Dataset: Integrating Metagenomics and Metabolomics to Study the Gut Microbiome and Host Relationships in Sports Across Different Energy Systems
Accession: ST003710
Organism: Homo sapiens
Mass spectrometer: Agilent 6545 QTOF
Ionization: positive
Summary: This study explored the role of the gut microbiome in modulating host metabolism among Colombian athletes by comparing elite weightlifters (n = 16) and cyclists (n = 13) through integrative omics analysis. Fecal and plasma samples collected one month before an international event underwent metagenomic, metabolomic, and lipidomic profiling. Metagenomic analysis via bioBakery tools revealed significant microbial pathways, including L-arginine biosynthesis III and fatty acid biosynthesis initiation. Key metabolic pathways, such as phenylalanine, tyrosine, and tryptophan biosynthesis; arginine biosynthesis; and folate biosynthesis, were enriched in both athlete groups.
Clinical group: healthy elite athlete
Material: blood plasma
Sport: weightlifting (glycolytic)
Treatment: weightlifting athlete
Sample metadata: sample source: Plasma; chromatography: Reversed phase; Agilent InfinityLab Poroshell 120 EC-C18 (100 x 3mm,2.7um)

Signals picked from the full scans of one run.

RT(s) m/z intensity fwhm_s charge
522 106.086 5.5e3 6 -
522 447.251 3.5e3 4 -
522 1073.546 3.2e3 8 2
522 538.350 2.3e3 7 -
522 980.835 1.8e3 10 -
522 87.924 1.5e3 23 -
522 954.376 1.3e3 6 -
522 966.215 1.2e3 6 -
523 426.322 7.6e3 4 -
523 839.564 5.7e3 4 -
523 1073.927 2.4e3 8 -
524 244.265 1.7e3 8 -
524 1096.557 1.2e3 7 1
525 236.237 1.5e3 4 -
527 386.291 2.5e3 4 -
527 1090.057 1.7e3 7 -
527 1096.688 1.7e3 7 -
527 1090.309 1.6e3 11 -
527 1089.929 1.5e3 22 -
528 966.502 5.4e3 10 3
528 966.388 4.8e3 10 3
528 121.040 4.3e3 5 -
528 966.278 3.1e3 10 3
528 1094.050 3.0e3 7 -
528 1094.301 2.3e3 8 -
528 1094.177 2.2e3 6 -
528 1092.799 1.9e3 8 -
528 1090.182 1.7e3 13 -
529 1071.678 4.2e3 10 -
529 93.034 4.0e3 5 -
529 1087.743 3.3e3 8 -
529 1070.804 1.6e3 9 -
529 881.960 1.5e3 8 -
529 1071.505 1.4e3 9 -
529 966.560 1.3e3 11 2
529 1096.806 1.2e3 8 -
530 1071.304 7.8e3 13 -
530 1071.054 6.1e3 9 2
530 1070.928 4.2e3 11 2
530 200.238 2.3e3 3 -
530 1090.432 1.7e3 8 -
530 1078.169 1.3e3 6 -
530 1086.624 1.2e3 7 -
531 456.332 7.5e3 4 1
531 1071.179 6.9e3 12 -
531 1071.801 2.2e3 15 -
531 105.070 1.8e3 13 -
531 1092.061 1.2e3 12 -
532 339.268 4.1e3 6 -
532 488.277 3.5e3 4 -
532 450.321 3.3e3 5 -
532 1071.810 2.4e3 8 -
532 201.164 1.8e3 4 -
532 107.086 1.5e3 4 -
532 121.101 1.3e3 17 -
533 207.175 1.8e3 7 -
533 109.101 1.4e3 11 -
534 357.279 3.3e3 3 -
534 760.585 1.7e3 28 -
534 952.273 1.4e3 8 -
534 980.000 1.2e3 7 -
535 270.280 3.5e3 4 -
535 718.280 2.1e3 4 -
535 1083.437 1.3e3 9 -
536 235.005 4.0e3 6 -
536 1083.065 2.6e3 8 -
536 656.385 2.3e3 3 -
536 223.005 1.5e3 5 -
537 332.317 3.7e3 4 -
537 209.154 2.3e3 4 -
537 1082.935 2.3e3 15 -
537 250.029 1.7e3 7 -
537 121.072 1.2e3 38 -
538 1082.816 2.1e3 9 2
538 1082.681 2.0e3 7 2
538 135.080 1.7e3 10 -
538 263.082 1.6e3 5 -
538 1067.055 1.5e3 10 -
538 980.173 1.5e3 8 -
538 222.113 1.5e3 12 -
539 77.039 2.1e3 6 -
539 1066.934 1.9e3 6 -
541 272.258 2.7e3 4 -
541 105.033 1.5e3 5 -
542 214.253 3.9e3 6 -
542 242.285 1.3e3 6 -
544 412.306 3.4e3 5 1
546 72.946 1.8e3 148 -
546 116.972 1.4e3 22 -
546 118.967 1.2e3 6 -
547 432.312 4.5e3 4 -
547 450.323 3.0e3 3 1
547 268.264 1.9e3 8 -
548 286.275 2.7e3 10 -
548 258.280 1.5e3 4 -
549 356.280 4.1e3 8 1
549 141.113 1.2e3 8 -
551 332.297 3.0e3 4 -
551 392.280 1.9e3 4 -
551 106.942 1.4e3 26 -
551 463.234 1.3e3 4 -
551 75.935 1.2e3 19 -
552 388.306 4.4e3 5 -
552 102.947 1.5e3 7 -
552 128.950 1.4e3 13 -
553 90.948 4.3e3 37 -
553 251.128 3.6e3 5 -
553 153.055 3.3e3 4 -
553 285.206 3.0e3 4 -
553 389.269 1.3e3 4 -
553 365.174 1.2e3 4 -
554 262.253 3.8e3 5 1
554 378.240 2.3e3 4 -
555 135.044 6.9e3 9 1
555 209.133 1.7e3 6 -
556 237.112 4.1e3 4 -
556 255.122 3.4e3 4 -
556 115.054 3.1e3 4 -
556 311.185 2.9e3 4 -
556 308.126 2.7e3 4 -
556 382.296 2.6e3 4 -
556 333.168 2.2e3 5 -
557 251.000 1.2e3 7 -
558 304.284 5.9e3 3 -
558 174.992 1.8e3 5 -
558 348.990 1.3e3 4 -
559 540.366 3.7e3 6 -
560 316.285 1.9e3 5 -
560 121.072 1.2e3 15 -
561 112.100 1.4e3 3 -
562 316.248 6.5e3 4 -
563 368.281 7.2e3 5 -
563 1088.192 3.0e3 7 -
564 1088.441 4.2e3 7 -
564 1024.477 2.7e3 9 1
564 1026.587 2.1e3 8 -
564 967.449 1.9e3 7 -
564 357.280 1.9e3 6 -
564 433.331 1.6e3 9 -
565 1086.878 5.3e3 8 1
565 415.211 5.1e3 4 -
565 437.194 4.3e3 4 -
565 1090.621 3.3e3 8 -
565 119.086 2.8e3 5 -
565 1087.750 2.4e3 10 2
565 966.343 2.2e3 7 -
565 1090.558 2.2e3 6 -
565 1080.429 2.0e3 12 -
565 1080.503 1.8e3 9 -
565 1092.126 1.7e3 5 -
565 1090.241 1.6e3 11 -
565 57.935 1.5e3 37 -
565 787.604 1.4e3 35 -
565 520.340 1.2e3 17 -
566 1023.357 8.8e3 9 1
566 1023.182 8.7e3 7 -
566 1087.567 8.7e3 9 -
566 1023.240 8.1e3 8 1
566 1023.122 7.0e3 6 1
566 1023.534 6.6e3 9 1
566 966.563 4.7e3 8 -
566 1087.693 4.3e3 6 1
566 258.280 4.2e3 3 -
566 416.214 3.1e3 8 1
566 1023.004 2.4e3 7 1
566 1026.404 2.2e3 7 -
566 1092.186 2.0e3 4 -
566 702.342 1.9e3 9 1
566 1026.352 1.9e3 5 -
566 1022.944 1.8e3 13 -
566 1080.743 1.6e3 9 -
566 966.892 1.5e3 10 -
566 915.576 1.4e3 7 -
566 87.924 1.4e3 18 -
566 1086.739 1.3e3 12 -
566 1026.651 1.3e3 9 -
566 1017.175 1.3e3 13 -
566 135.080 1.2e3 15 -
567 1079.374 8.7e3 8 1
567 1079.064 8.3e3 7 -
567 1079.127 7.9e3 9 -
567 1015.885 6.2e3 9 -
567 1078.998 5.5e3 11 2
567 1015.944 5.4e3 8 1
567 1087.628 5.4e3 8 1
567 1023.590 5.2e3 5 1
567 1023.649 4.4e3 7 1
567 966.728 4.3e3 6 -
567 1015.588 4.0e3 10 -
567 1016.001 4.0e3 8 1
567 1079.564 3.7e3 9 -
567 1016.060 3.2e3 9 -
567 1015.528 3.1e3 8 -
567 1023.708 3.0e3 9 1
567 1087.682 3.0e3 12 1
567 1078.872 2.8e3 9 -
567 959.448 2.8e3 9 -
567 959.624 2.7e3 5 -
567 1087.815 2.4e3 7 2
567 1090.686 2.3e3 9 -
